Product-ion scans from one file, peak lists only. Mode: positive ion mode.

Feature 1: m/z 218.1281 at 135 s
m/z 127.089=35.94; 142.108=11.37; 153.096=4.35; 154.104=4.74; 155.112=21.72; 156.087=87.21; 171.120=9.66; 182.094=8.08; 200.105=100.00; 218.129=5.12

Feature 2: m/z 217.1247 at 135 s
m/z 155.085=8.37; 155.111=5.40; 156.087=30.42; 171.120=3.55; 199.102=41.87; 200.105=100.00; 217.126=6.51

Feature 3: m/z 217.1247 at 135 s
m/z 155.085=7.98; 155.111=5.11; 156.087=30.52; 199.102=39.14; 200.105=100.00; 217.127=6.63

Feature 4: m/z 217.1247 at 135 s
m/z 155.085=8.83; 155.112=5.81; 156.087=32.42; 171.120=4.33; 199.102=42.04; 200.105=100.00; 217.126=7.01

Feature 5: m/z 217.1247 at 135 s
m/z 156.087=29.48; 199.102=37.03; 200.105=100.00

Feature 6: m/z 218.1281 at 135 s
m/z 127.089=1.63; 142.108=2.13; 155.112=4.35; 156.087=24.82; 171.120=3.68; 182.094=1.69; 200.105=100.00; 218.129=18.75

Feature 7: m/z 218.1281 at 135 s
m/z 156.087=28.59; 200.105=100.00; 218.128=18.23

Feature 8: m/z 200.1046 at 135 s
m/z 126.100=0.79; 127.089=9.83; 153.096=1.07; 154.103=1.38; 155.111=12.88; 156.087=62.21; 182.094=4.44; 200.105=100.00

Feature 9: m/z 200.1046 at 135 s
m/z 127.089=12.08; 155.111=14.45; 156.087=73.39; 200.105=100.00

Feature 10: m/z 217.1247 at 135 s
m/z 199.101=7.99; 199.107=2.03; 200.105=100.00; 203.086=4.14; 217.125=9.40

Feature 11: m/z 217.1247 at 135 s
m/z 126.086=10.13; 127.089=50.83; 142.108=13.06; 154.105=10.61; 155.085=26.32; 155.111=24.62; 156.087=100.00; 182.094=9.19; 199.102=37.87; 200.105=85.55

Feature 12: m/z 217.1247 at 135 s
m/z 126.084=11.08; 127.089=52.05; 142.108=13.24; 154.106=11.40; 155.084=26.61; 155.111=25.42; 156.087=100.00; 171.120=10.09; 199.102=40.26; 200.105=95.26
